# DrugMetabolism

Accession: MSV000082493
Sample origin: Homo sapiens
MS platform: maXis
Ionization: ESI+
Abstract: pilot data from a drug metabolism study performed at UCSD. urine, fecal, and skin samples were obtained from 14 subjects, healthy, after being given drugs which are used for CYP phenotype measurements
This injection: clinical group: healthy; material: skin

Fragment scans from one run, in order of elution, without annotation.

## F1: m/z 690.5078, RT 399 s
99.0758;45.0,108.0815;69.0,115.0719;55.6,117.0872;100.0,137.1034;90.9,157.0972;24.6,166.1255;56.2,175.1317;83.9,186.1221;23.4,215.1469;52.6,233.1738;73.4,235.1643;29.2,273.2031;22.5,311.1805;23.7,371.2443;23.7,389.2522;26.6,505.3374;23.4,563.3768;54.7,621.4139;32.2,686.8066;49.4,687.1326;66.7,687.4719;50.0

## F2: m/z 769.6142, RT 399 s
101.0959;5.8,108.0908;3.8,117.0828;9.4,175.1292;3.6,210.9894;3.7,302.1702;3.7,318.2258;3.2,337.1035;3.6,365.1302;3.8,411.3648;4.3,505.3344;3.4,514.3936;3.4,563.3696;4.0,622.4415;3.9,691.1498;3.5,766.5907;4.6,767.1347;4.0,767.2965;4.8,767.4776;3.3,767.5928;19.1,767.7039;3.8,769.6194;100.0

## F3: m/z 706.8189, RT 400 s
108.0842;5.0,115.0719;5.4,117.0866;18.2,137.1026;9.5,157.1181;5.8,166.1267;7.1,175.1322;16.8,203.0902;4.7,233.1733;12.8,365.1374;100.0,366.1393;28.0,380.2468;5.4,389.2621;7.1,438.2866;4.4,447.2926;7.0,467.3091;6.7,496.3176;4.4,669.2969;4.4,679.4583;4.6,703.5203;5.2,704.4698;7.5,706.8211;82.3

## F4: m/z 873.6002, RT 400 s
101.0976;4.1,115.0723;6.1,117.0841;5.5,175.1143;4.2,215.1429;6.2,302.2044;6.5,389.7715;4.2,499.2626;4.2,563.3812;4.9,795.5762;5.5,841.5743;4.2,869.6760;5.0,870.1270;5.1,870.5533;7.0,870.6020;6.4,870.8516;4.4,871.1294;17.4,871.5677;8.3,871.6243;9.1,871.6857;4.4,872.0848;4.5,873.6027;100.0

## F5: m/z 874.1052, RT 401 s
81.0242;2.3,101.0919;4.0,157.1175;4.2,200.0070;2.3,233.1801;6.1,236.1693;2.3,257.1279;2.5,291.1655;2.3,320.2215;3.0,351.9693;2.3,578.3341;2.4,700.4901;2.7,795.5384;3.8,845.5303;2.3,870.6048;6.3,870.6592;4.8,871.1246;5.3,871.6230;8.8,872.1201;9.9,872.3050;2.7,872.5891;38.9,874.1036;100.0

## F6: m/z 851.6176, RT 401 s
83.0813;11.7,99.0775;18.2,108.0824;39.7,115.0715;38.6,117.0861;37.0,137.0984;16.8,157.1202;11.7,173.1154;13.3,175.1296;100.0,195.1454;13.3,204.1531;33.7,233.1750;62.5,234.1779;12.8,262.1961;34.0,287.1783;10.9,291.2178;29.9,320.2389;16.8,349.2498;16.6,445.8263;16.8,847.5579;17.7,847.6408;12.0,848.6244;18.5

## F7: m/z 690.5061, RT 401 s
87.0384;32.0,99.0766;22.4,108.0823;66.4,115.0724;52.9,117.0882;91.9,137.1041;100.0,157.1190;28.6,166.1283;37.9,175.1328;90.7,186.1235;38.6,195.1465;61.5,195.8028;25.4,206.1377;23.3,215.1498;54.9,224.1701;41.9,231.1591;20.8,233.1715;44.0,273.1905;30.1,447.2924;29.0,621.4167;24.1,679.4657;22.0,687.1264;21.1

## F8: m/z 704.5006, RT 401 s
87.0372;6.7,108.0799;9.5,115.0737;11.6,157.1124;6.7,166.1259;6.4,175.1294;11.7,213.1214;6.9,215.1608;8.8,232.1297;8.0,273.1978;6.8,291.2057;6.0,365.1357;100.0,366.1392;22.8,367.2761;6.1,389.2560;11.5,390.2667;6.3,496.3282;6.8,506.3409;5.9,618.4012;5.9,679.4639;6.4,702.4878;6.1,704.5023;11.6

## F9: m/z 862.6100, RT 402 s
99.0751;38.3,101.0894;52.5,115.0713;38.6,117.0856;61.1,175.1309;42.6,185.1169;34.1,186.1263;36.2,215.1431;94.1,233.1732;53.1,244.1635;47.2,273.1877;62.5,302.2107;70.3,331.2295;48.3,447.2910;51.8,505.3447;52.3,561.3581;39.1,621.4191;38.6,735.4893;38.3,858.5726;68.9,858.6702;71.6,859.0836;100.0,859.5813;79.1

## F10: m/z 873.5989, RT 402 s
137.1035;1.6,158.0864;1.7,206.1377;1.7,217.1039;1.7,261.1465;1.9,302.2150;1.7,309.2897;2.2,330.2629;1.6,341.3297;2.4,388.2371;1.7,389.2615;2.2,447.2930;2.5,621.4198;2.4,795.5931;2.3,853.5831;2.6,869.6594;3.6,870.1111;1.9,870.6310;2.3,871.1127;5.1,871.4968;2.2,871.6267;5.8,873.5993;100.0

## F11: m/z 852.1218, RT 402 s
99.0759;38.7,101.0982;17.0,108.0809;50.0,115.0744;31.0,117.0873;100.0,137.1035;31.2,157.1190;66.3,159.1359;14.7,166.1247;16.7,173.1167;17.7,175.1307;82.2,204.1566;30.2,224.1698;17.0,233.1761;64.5,234.1780;21.8,291.2177;51.0,291.7248;18.0,292.2237;14.5,349.2583;25.0,378.2792;20.0,425.3088;18.5,541.4027;15.2

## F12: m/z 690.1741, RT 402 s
87.0399;28.5,108.0821;48.0,115.0697;62.6,117.0866;100.0,137.1037;67.0,157.1199;37.9,166.1263;36.9,175.1314;71.8,186.1205;67.0,195.1485;42.1,215.1432;28.9,224.1687;30.1,233.1729;35.5,244.1631;31.1,273.1865;37.6,291.2125;36.0,447.2948;26.1,505.3434;31.3,563.3719;43.5,621.4237;46.1,679.4446;24.7,686.8121;30.3

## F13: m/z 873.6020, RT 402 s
101.0899;1.8,117.0874;1.9,175.1334;1.9,244.1637;1.7,273.1891;1.2,302.2090;1.2,337.1010;1.5,360.2450;1.3,420.2538;1.4,447.3006;1.2,621.4159;1.4,789.3784;1.2,796.5468;1.3,853.6008;2.2,854.6020;1.8,869.6896;1.6,870.1036;1.5,870.5764;1.3,870.6337;2.2,871.1265;7.0,871.6194;4.2,873.5986;100.0

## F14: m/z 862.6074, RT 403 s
99.0770;38.0,115.0719;32.0,117.0885;44.4,175.1302;28.5,186.1221;41.3,215.1439;100.0,233.1734;47.9,235.1586;39.7,244.1646;50.6,273.1874;64.1,331.2294;50.8,389.2575;35.7,447.2926;34.1,505.3442;46.5,563.3796;32.6,621.4172;41.9,737.4941;36.0,795.5389;43.4,858.5781;77.3,858.6716;38.2,859.0743;64.5,859.5795;51.9

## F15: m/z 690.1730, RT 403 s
81.0264;28.6,87.0399;39.2,99.0765;24.2,101.0914;27.4,108.0819;86.9,115.0722;52.8,117.0868;100.0,137.1032;45.5,157.1004;31.2,157.1209;40.9,166.1253;37.1,175.1283;74.1,186.1214;32.2,195.1471;68.8,206.1390;27.1,215.1440;28.2,233.1756;49.5,253.1907;24.6,447.3053;30.9,505.3425;37.9,621.4227;30.5,679.4626;24.4

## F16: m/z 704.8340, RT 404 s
99.0758;10.9,108.0834;6.1,117.0865;7.8,157.1216;9.7,175.1291;16.0,206.1340;5.9,233.1747;6.9,234.1794;6.0,261.1353;10.5,267.1791;7.3,283.2657;11.8,291.2162;8.8,364.2434;7.4,365.1344;100.0,366.1366;15.2,386.2239;7.1,409.2693;7.4,563.3766;6.1,621.4157;7.9,679.4578;7.4,701.5000;9.8,704.8284;6.0

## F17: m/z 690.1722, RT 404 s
87.0389;16.0,99.0753;28.6,101.0925;20.4,108.0815;100.0,115.0705;25.0,117.0858;80.3,118.0913;22.5,137.1046;69.1,157.1165;18.5,166.1267;60.4,175.1326;73.9,186.1219;39.1,195.1479;41.8,215.1482;54.1,233.1728;54.4,235.1607;15.6,244.1675;21.3,273.1923;31.7,302.2100;16.8,447.2908;33.3,505.3386;28.3,621.4213;27.3

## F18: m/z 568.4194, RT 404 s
87.0390;6.8,99.0760;13.3,108.0817;60.8,115.0715;16.2,117.0894;32.0,137.1028;8.9,157.1244;13.4,173.1195;9.2,175.1301;34.0,233.1746;14.9,237.1609;5.3,270.0989;6.0,282.2849;8.9,310.3095;17.2,411.3615;100.0,411.4022;6.8,412.3629;29.3,550.5168;9.7,551.5109;5.5,565.4730;14.4,565.5737;16.0,565.6170;8.3

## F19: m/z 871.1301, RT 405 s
115.0725;37.7,157.1212;51.0,186.1188;40.4,211.1338;31.1,215.1405;45.7,235.1568;33.8,273.1879;54.3,291.2319;25.8,360.2511;31.8,447.8199;24.5,471.2596;27.1,505.3409;40.4,506.3493;29.8,563.3813;46.3,621.4174;86.7,663.4824;25.2,679.4588;48.3,680.4482;27.8,737.5048;47.7,738.4933;25.8,862.6115;49.7,871.1204;100.0

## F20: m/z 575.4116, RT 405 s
87.0409;10.2,99.0797;14.1,117.0860;39.1,157.1177;18.6,163.1121;12.1,175.1280;20.5,186.1185;15.1,204.1474;11.1,215.1493;11.1,233.1793;8.9,244.9125;9.2,261.1060;16.1,272.1689;10.4,337.1036;20.3,365.1342;10.4,389.2574;12.1,411.3620;61.6,412.3654;100.0,413.3736;13.6,573.1646;9.7,573.2922;8.7,575.4137;25.5

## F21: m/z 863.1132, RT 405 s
99.0765;39.1,101.0913;57.4,117.0872;76.2,175.1318;60.4,186.1231;49.4,215.1436;89.0,233.1742;44.0,244.1662;79.8,273.1863;100.0,302.2079;52.5,302.7093;31.6,331.2297;47.6,389.2643;44.7,447.2972;30.2,505.3393;48.7,563.3806;48.6,621.4189;55.3,679.4592;38.3,737.4976;40.5,795.5413;43.5,859.0728;35.4,859.5786;38.3

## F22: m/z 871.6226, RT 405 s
99.0748;32.8,115.0700;19.7,117.0848;42.0,157.1005;27.4,157.1190;24.8,186.1227;21.2,233.1692;24.4,313.2096;17.2,389.2420;32.1,445.2762;15.3,447.2982;20.4,505.3307;18.6,505.4122;14.6,563.3759;45.6,621.4167;56.5,679.4622;27.7,680.4584;16.4,729.9030;15.7,737.4966;17.9,854.6104;21.9,869.5613;15.0,871.6253;100.0

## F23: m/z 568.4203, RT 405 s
77.0528;4.7,83.0804;5.0,99.0759;7.1,108.0820;40.6,115.0722;9.4,117.0864;29.6,133.9729;5.8,149.1297;6.6,166.1206;8.2,175.1338;18.1,176.1392;8.2,193.7737;6.0,224.1768;6.8,233.1728;9.0,282.2746;11.2,291.2166;6.1,312.2949;10.2,335.1497;6.3,367.2717;5.3,411.3647;100.0,412.3619;23.9,565.4757;10.9

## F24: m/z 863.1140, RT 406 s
99.0761;30.8,101.0919;40.9,117.0872;47.0,157.1196;34.7,175.1299;58.1,186.1227;80.5,215.1440;57.4,233.1722;37.8,244.1654;93.0,273.1868;100.0,302.2073;65.2,302.7115;35.1,331.2317;37.8,360.2492;29.7,447.2939;39.0,505.3328;40.0,563.3742;46.3,621.4179;42.5,679.4593;45.6,737.5004;37.8,795.5461;37.3,859.0743;37.1

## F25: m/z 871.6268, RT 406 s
99.0758;26.4,117.0865;29.2,186.1233;55.2,195.1393;21.6,233.1706;20.8,273.1854;36.8,291.2193;20.4,302.2100;19.2,389.2467;22.0,447.2977;18.0,505.3385;23.2,563.3860;40.4,564.3766;22.4,621.4590;16.4,679.4678;33.6,680.4608;26.4,737.4990;28.8,738.4968;22.8,795.5486;29.6,863.5993;19.6,869.6622;20.0,871.6321;100.0

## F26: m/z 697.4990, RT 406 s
99.0757;50.6,117.0857;51.0,157.1165;33.1,166.1253;33.1,175.1293;35.7,186.1228;51.0,267.1803;49.0,273.1850;95.5,331.2258;33.1,380.2479;54.5,389.2503;33.4,409.2663;83.1,409.7707;35.7,438.2880;100.0,439.2986;34.1,447.2967;61.0,467.3159;32.8,467.8044;64.9,496.3316;68.2,505.3408;38.0,525.3519;42.2,679.4536;38.6

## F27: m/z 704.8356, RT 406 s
87.0411;13.8,108.0825;13.3,117.0871;23.1,118.0924;10.4,155.0778;8.7,157.1194;13.5,174.0721;8.9,175.1308;29.1,193.7752;12.2,213.1205;37.9,233.8117;7.2,251.8163;8.5,261.1304;7.4,283.2635;25.6,286.8559;7.3,357.7079;8.3,358.7079;7.2,365.1372;100.0,366.1408;25.7,505.3452;7.3,612.4020;8.1,702.4945;9.6

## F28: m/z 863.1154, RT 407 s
99.0752;32.1,117.0864;53.3,157.1016;37.0,157.1185;37.7,175.1301;45.3,186.1232;49.1,215.1443;100.0,233.1738;37.0,244.1675;75.4,273.1869;87.6,302.2086;65.2,331.2266;49.0,331.7318;33.1,360.2506;38.6,389.2560;28.8,447.2955;35.3,505.3349;36.9,563.3745;31.5,621.4223;39.4,679.4576;44.3,737.4998;37.5,795.5404;43.9

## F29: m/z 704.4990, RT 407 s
87.0408;13.4,99.0758;21.7,101.0908;13.4,108.0836;10.5,117.0869;50.3,137.1024;12.3,155.0748;14.8,175.1296;29.4,195.1470;17.7,233.1743;16.4,248.1730;10.3,253.1892;10.6,262.1352;10.5,283.2606;40.5,291.1576;10.6,363.9057;12.8,365.1371;100.0,366.1404;12.0,380.2491;15.0,386.2183;10.6,438.2830;13.4,496.3330;11.9

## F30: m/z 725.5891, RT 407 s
108.0855;5.8,117.0841;3.9,131.0830;3.9,133.1044;3.2,137.1096;4.0,167.1332;3.2,294.2140;6.2,308.7232;3.7,315.2837;3.2,337.1086;4.9,439.2044;5.3,495.2574;11.1,551.3313;13.3,559.3298;3.2,607.3859;11.4,608.3991;5.7,663.4543;15.4,664.4600;20.3,685.4395;6.9,686.4292;5.4,723.5789;6.7,725.5903;100.0

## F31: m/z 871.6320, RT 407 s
175.1400;31.6,186.1228;70.7,215.1449;36.1,233.1744;27.1,244.1647;33.1,283.2575;28.6,337.1010;51.1,389.2470;48.1,447.2895;39.9,505.3378;27.8,506.3236;30.1,563.3741;63.1,621.4179;87.2,622.4140;31.6,671.8708;26.3,679.4678;43.6,680.4513;30.8,737.4931;27.8,795.5353;31.6,853.5787;31.6,869.6332;44.3,871.6323;100.0

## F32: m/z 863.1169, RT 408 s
99.0768;23.3,115.0722;27.2,117.0875;100.0,157.1028;35.6,175.1303;42.8,186.1217;69.8,206.1381;22.2,215.1448;43.5,233.1761;46.1,235.1614;22.9,244.1668;93.4,273.1862;87.3,302.2072;38.8,331.2298;44.6,360.2516;29.5,389.2513;29.3,447.2935;34.6,505.3398;26.8,563.3777;24.3,621.4243;37.1,679.4634;49.2,737.4987;23.3

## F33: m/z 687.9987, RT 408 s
87.0378;13.7,99.0764;22.5,101.0913;13.4,108.0814;51.2,115.0713;23.9,117.0876;100.0,137.1041;28.9,157.1190;19.7,159.1335;8.2,166.1258;29.2,175.1320;63.3,195.1486;21.9,195.8027;10.4,204.1546;12.2,214.1541;9.7,215.1463;16.2,233.1737;38.5,234.1735;9.8,244.1650;12.7,291.2173;11.7,447.2950;11.7,685.4328;10.5

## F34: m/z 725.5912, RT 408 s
99.0716;4.5,115.0682;7.2,117.0869;3.4,175.1294;5.5,233.1725;3.3,283.2586;3.9,336.8692;4.8,397.3905;4.1,423.3597;3.9,495.2598;7.1,551.3271;5.6,552.3407;7.7,607.3746;5.7,663.4597;18.9,664.4573;17.9,685.4278;7.8,686.4371;4.0,722.4787;3.6,722.5623;3.7,723.4664;6.4,723.5714;8.2,725.5893;100.0

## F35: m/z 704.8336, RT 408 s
99.0756;6.5,101.0931;7.9,117.0853;19.2,137.1061;9.2,155.0744;7.7,157.1196;8.5,166.1273;11.1,175.1304;19.1,233.1373;8.4,233.1729;14.2,261.1300;8.1,271.8284;8.6,273.1825;8.7,283.2630;23.0,291.2153;9.2,325.2147;7.0,344.8979;7.0,365.1361;100.0,366.1423;16.8,447.3053;7.9,621.4166;7.9,704.8297;9.0

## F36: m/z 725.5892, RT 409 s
117.0900;4.5,137.1071;5.4,157.1210;3.4,159.1364;3.2,166.1268;2.4,175.1343;5.5,207.1433;3.4,217.1822;2.6,259.1398;4.1,383.2704;2.6,411.3580;3.3,416.2494;3.1,513.3016;2.7,607.3935;9.5,608.3876;3.1,642.4091;2.7,663.4559;18.7,664.4515;8.5,665.4562;4.2,685.4325;3.6,723.5684;7.3,725.5878;100.0

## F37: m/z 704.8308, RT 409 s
108.0819;15.6,117.0871;31.2,155.0767;9.9,157.1188;7.9,166.1303;8.4,175.1302;18.3,186.1208;10.8,232.1126;8.7,233.1718;10.0,248.1709;9.4,261.1367;15.8,267.1742;9.5,283.2660;17.0,284.2721;7.4,290.1570;13.2,365.1368;100.0,366.1378;20.4,387.2220;10.2,409.2686;8.8,438.2911;12.2,496.3236;8.0,704.8376;9.3

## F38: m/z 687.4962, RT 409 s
87.0393;23.9,99.0761;24.2,101.0922;15.7,108.0816;64.6,115.0716;33.9,117.0874;100.0,118.0909;8.8,137.1042;55.5,157.1187;21.1,166.1263;30.4,175.1309;77.7,195.1479;13.1,214.1503;8.6,215.1495;13.1,224.1643;8.2,233.1738;49.4,291.2131;18.8,309.2276;9.3,349.2586;11.3,447.2950;9.8,563.3744;7.8,685.4402;9.5

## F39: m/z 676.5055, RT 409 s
101.0901;3.6,115.1097;5.6,117.0882;5.0,173.1535;7.0,175.1322;6.6,217.0988;4.5,231.1915;3.7,337.1040;47.2,338.1093;8.9,365.1370;100.0,366.1419;16.1

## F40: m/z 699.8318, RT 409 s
117.0877;70.5,157.1211;42.7,175.1322;61.4,186.1226;66.8,215.1439;32.2,233.1758;30.4,244.1624;40.3,247.8275;52.2,267.1782;40.7,273.1856;34.2,380.2437;41.7,389.2550;33.8,409.2675;73.7,429.2833;29.6,438.2874;100.0,467.3087;72.7,467.8030;32.2,496.3356;33.2,505.3379;37.4,525.3435;40.9,563.3756;36.2,679.4526;33.0

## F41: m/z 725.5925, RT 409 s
117.0867;11.0,147.1088;4.6,157.1221;4.0,267.1713;3.2,317.1856;3.1,337.0998;3.1,337.2039;3.1,356.8871;3.7,397.3826;3.6,398.3948;3.1,411.3676;2.9,495.2608;6.4,551.3112;2.9,607.3823;6.8,608.3859;3.8,663.4483;24.3,664.4562;10.0,665.4501;4.8,685.4383;5.1,717.4058;3.1,723.5765;7.1,725.5927;100.0

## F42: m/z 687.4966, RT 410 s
87.0395;11.9,99.0760;22.0,101.0923;6.6,108.0817;49.0,115.0709;20.3,117.0874;100.0,118.0903;7.7,137.1041;36.0,157.1184;13.2,159.1366;6.1,166.1260;32.2,173.1153;7.7,173.1505;6.2,175.1314;69.7,176.1338;5.8,186.1206;8.8,195.1459;13.4,215.1492;9.3,233.1747;45.6,234.1758;7.6,291.2160;17.1,309.2281;5.8

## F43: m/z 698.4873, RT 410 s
99.0743;32.8,117.0870;26.0,186.1231;46.4,233.1745;26.4,247.8284;58.4,267.1735;25.3,313.2040;24.8,380.2446;36.0,389.2540;25.7,409.2676;43.1,409.7655;25.5,438.2894;77.1,438.7884;24.5,447.2935;49.7,467.3094;68.5,467.8120;26.4,496.3284;45.5,496.8253;31.2,525.3485;21.7,525.8565;27.8,679.4655;23.1,698.4885;100.0

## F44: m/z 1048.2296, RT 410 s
117.0873;1.7,157.1231;1.2,174.0609;1.2,186.1228;2.0,235.1551;1.2,244.1597;1.5,261.1382;1.2,273.1819;1.1,563.3764;1.4,563.4208;1.2,621.4208;1.8,622.4304;2.1,680.4524;1.4,737.5135;2.9,795.5437;1.4,854.5869;1.3,911.6328;1.3,1036.7314;1.4,1045.2485;4.6,1045.7458;6.3,1046.2581;4.2,1048.2291;100.0

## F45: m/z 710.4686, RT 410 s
99.0753;6.0,108.0826;5.6,115.0787;4.4,117.0867;5.9,159.1356;4.7,175.1298;9.1,186.1231;4.5,215.1475;4.4,365.1358;55.9,366.1393;18.7,367.1431;5.0,621.4154;4.9,679.4629;4.2,706.1479;8.1,706.4838;30.0,706.8199;100.0,707.1524;53.7,707.4893;24.8,707.5869;4.7,707.8174;8.6,708.5896;4.9,710.4651;9.9

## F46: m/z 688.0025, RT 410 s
81.0262;9.9,87.0391;15.1,99.0758;27.7,101.0912;8.5,108.0815;46.5,115.0712;38.2,117.0877;100.0,118.0893;9.9,137.1037;30.9,157.1189;20.4,166.1252;26.3,175.1308;74.1,176.1344;12.9,195.1504;16.4,215.1497;14.9,233.1736;32.7,291.2158;15.8,389.2525;10.0,447.2928;11.5,563.3735;11.8,679.4525;12.7,685.4356;9.7

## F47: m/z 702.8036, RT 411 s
115.0722;27.0,117.0882;32.0,157.1167;25.5,175.1316;63.8,233.1764;32.8,247.8318;43.4,342.2194;26.5,365.1366;100.0,380.2455;45.9,380.7495;24.6,389.2558;25.0,409.7798;25.7,438.2808;42.7,438.7891;36.0,467.3120;41.3,467.8009;27.8,496.3279;38.3,496.8276;35.6,554.8707;32.0,679.4557;36.0,698.9825;51.2,699.4885;53.7

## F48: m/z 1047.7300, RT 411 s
87.0403;1.8,117.0879;2.8,175.1352;1.5,186.1295;1.8,229.0082;1.8,233.1712;2.1,264.1819;2.2,447.2925;1.9,505.3336;1.6,621.4258;1.5,679.4595;1.7,737.4816;1.4,795.5476;1.6,809.5359;1.5,853.5891;2.5,854.5973;2.7,911.6188;1.9,1030.9503;1.7,1045.2554;11.0,1045.7645;9.6,1046.1545;2.7,1047.7252;100.0

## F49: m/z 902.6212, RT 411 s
117.0941;4.9,167.1448;3.8,175.1328;5.6,217.1036;5.1,242.0943;4.0,267.0611;4.0,337.1024;7.4,481.2542;3.8,648.3293;4.0,679.4527;4.7,701.4686;3.8,737.4967;3.8,854.5995;4.1,875.0175;4.1,899.6503;9.3,899.9120;4.8,900.0900;5.2,900.3137;5.1,900.5698;3.9,900.6571;11.6,900.7150;4.3,902.6180;100.0

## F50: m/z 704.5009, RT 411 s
99.0773;13.6,108.0833;9.0,117.0888;25.0,137.1048;11.2,157.1198;10.6,159.1346;9.5,175.1326;18.7,232.1112;9.5,233.1743;14.8,247.8298;11.3,251.8138;7.2,261.1332;7.0,283.2655;19.2,365.1364;100.0,386.2194;9.6,389.2534;9.1,438.2982;7.1,467.3105;8.2,679.4594;9.1,701.5036;9.9,702.4946;7.7,704.4985;11.2

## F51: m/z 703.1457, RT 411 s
99.0747;23.1,117.0878;75.3,137.1041;49.3,175.1309;50.9,186.1217;22.4,228.8148;26.9,233.1764;79.0,247.8299;26.7,267.8457;25.8,273.1832;33.5,291.2189;22.9,305.8768;31.9,365.1366;100.0,409.2730;31.7,438.2875;33.5,438.7850;38.0,447.3008;32.6,467.3079;24.9,496.3317;40.5,496.8305;22.2,621.4108;21.3,699.4830;28.3

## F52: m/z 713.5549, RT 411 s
87.0387;21.5,99.0778;21.7,115.0699;18.3,117.0868;38.3,175.1304;24.3,204.1574;23.8,215.1472;13.0,224.1647;14.7,233.1736;14.9,251.0579;13.2,337.9019;16.4,447.2885;22.6,563.3715;27.0,621.4173;17.0,679.4650;20.4,710.1356;25.5,710.4700;20.6,710.8013;64.1,711.1323;32.8,711.4710;26.2,711.5765;79.2,713.5504;100.0

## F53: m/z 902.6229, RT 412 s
157.1206;2.6,159.1342;3.5,164.1062;2.2,217.1840;2.2,233.1752;2.0,244.1607;3.5,302.2000;3.1,330.2291;2.4,337.0885;2.2,563.3636;2.2,594.8766;2.2,600.4374;2.1,808.5054;2.7,853.5867;3.7,882.0590;2.3,899.1266;2.6,899.3693;2.8,899.6412;7.1,900.1476;9.4,900.3250;3.0,900.6416;11.6,902.6232;100.0

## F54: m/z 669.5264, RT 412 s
155.0678;4.9,160.1176;5.4,213.1463;4.8,231.1833;4.6,233.1468;4.4,281.2509;4.2,353.1679;4.6,356.2924;10.5,359.0517;5.9,365.1374;4.8,401.2191;10.7,419.2430;4.4,440.3450;4.2,456.4064;4.6,484.8026;4.8,561.3565;4.2,624.9120;5.3,628.9998;4.9,648.8900;5.1,667.4630;6.1,667.5468;27.0,669.5244;100.0

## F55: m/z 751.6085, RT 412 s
94.0680;5.3,159.1391;5.5,175.1326;8.1,258.1185;5.5,283.2620;15.1,284.2660;7.2,291.7629;5.8,323.2336;7.7,380.2783;5.1,431.2810;5.1,454.3280;5.5,457.0958;6.0,495.4463;7.0,664.4617;5.3,689.9986;5.3,707.4932;5.3,721.6187;5.3,747.8807;5.3,748.4970;6.3,749.4957;9.8,749.8433;11.8,751.6094;100.0

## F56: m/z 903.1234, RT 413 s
117.0860;3.5,159.1281;2.1,207.1228;2.2,215.1566;2.0,301.7114;1.9,346.2184;1.8,360.2455;2.2,447.2919;2.4,621.4185;1.8,853.5756;2.0,880.8443;1.8,892.1314;2.3,899.6368;4.2,899.9777;2.9,900.1496;15.4,900.6396;12.7,901.1398;5.8,901.3320;1.9,901.5143;1.8,901.5480;2.2,901.6104;25.8,903.1251;100.0

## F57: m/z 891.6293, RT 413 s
87.0385;20.2,117.0856;19.9,175.1297;34.5,185.1162;52.0,186.1217;19.9,215.1447;21.1,233.1729;19.4,244.1705;17.4,272.1713;20.8,273.1889;32.9,331.7356;17.7,360.2486;17.1,389.2572;28.9,447.2983;19.9,505.3360;33.2,621.4283;44.4,679.4610;35.4,737.5179;22.5,887.6068;53.4,888.0997;100.0,888.6332;31.5,889.1148;21.4

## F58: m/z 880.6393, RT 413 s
87.0404;13.6,101.0914;13.6,108.0801;15.4,115.0708;30.5,117.0879;18.1,137.1035;38.4,157.1196;29.6,166.1275;33.5,175.1313;69.5,204.1549;14.5,217.1066;38.4,233.1736;100.0,234.1820;16.9,291.2189;41.4,292.2086;13.6,320.2365;12.4,349.2628;15.1,353.7468;15.4,358.2623;13.0,367.2688;33.2,407.3054;20.5,862.2335;12.4

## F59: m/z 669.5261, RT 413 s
108.0813;4.4,147.1048;4.2,211.1310;3.8,233.1355;4.4,254.1826;3.8,255.2353;3.9,283.1635;3.7,325.1911;5.6,337.0862;3.9,339.2560;3.7,354.3408;3.8,365.1352;19.3,366.1376;6.3,371.0478;3.9,396.3880;3.7,443.3596;4.1,651.6053;4.4,666.4806;6.1,667.3846;3.7,667.5507;20.0,667.8266;4.5,669.5273;100.0

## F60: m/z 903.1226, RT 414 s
101.0933;2.0,159.1398;2.2,244.1667;1.7,273.1897;3.6,302.2098;1.6,506.3587;1.6,563.3857;1.8,621.4424;1.6,651.4317;1.6,679.4495;1.6,680.4932;2.1,737.5104;2.2,853.5957;2.3,899.6641;5.2,900.1454;10.4,900.6000;2.0,900.6570;7.8,901.1360;3.2,901.3386;2.5,901.5199;3.1,901.6099;21.1,903.1235;100.0

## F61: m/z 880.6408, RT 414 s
87.0375;19.7,99.0752;19.9,115.0729;35.3,117.0876;73.9,137.1100;19.9,157.1206;16.1,159.1375;18.7,166.1244;22.0,175.1308;100.0,195.1469;25.6,200.1199;14.3,204.1544;40.4,217.1008;21.5,233.1755;69.8,234.1744;16.6,262.1924;27.4,291.2146;61.6,300.2187;13.5,425.3154;21.0,465.3339;15.6,657.4710;16.6,715.5142;37.1

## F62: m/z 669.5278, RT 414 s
78.9254;5.6,99.0772;11.3,137.1325;7.7,167.1330;6.1,169.1515;8.1,185.1230;9.9,196.8781;8.1,202.0151;7.4,217.1129;7.0,237.1087;7.7,240.2416;6.1,273.1966;6.3,325.1931;18.5,337.0983;8.1,365.1329;7.2,386.3011;8.3,661.5222;5.9,667.3962;9.2,667.4819;7.4,667.5444;15.1,667.7916;5.9,669.5262;100.0

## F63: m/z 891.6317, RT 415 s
99.0770;24.7,101.0920;24.6,117.0876;44.1,175.1314;43.5,186.1239;26.8,215.1427;41.8,244.1658;49.6,272.1758;22.5,273.1841;33.3,302.2055;49.0,331.2227;32.8,331.7288;23.1,360.2546;23.7,447.2964;36.2,563.3762;33.1,621.4284;29.4,737.4997;29.9,853.5891;28.6,887.6014;43.0,888.0980;100.0,888.6072;56.2,889.6000;25.0
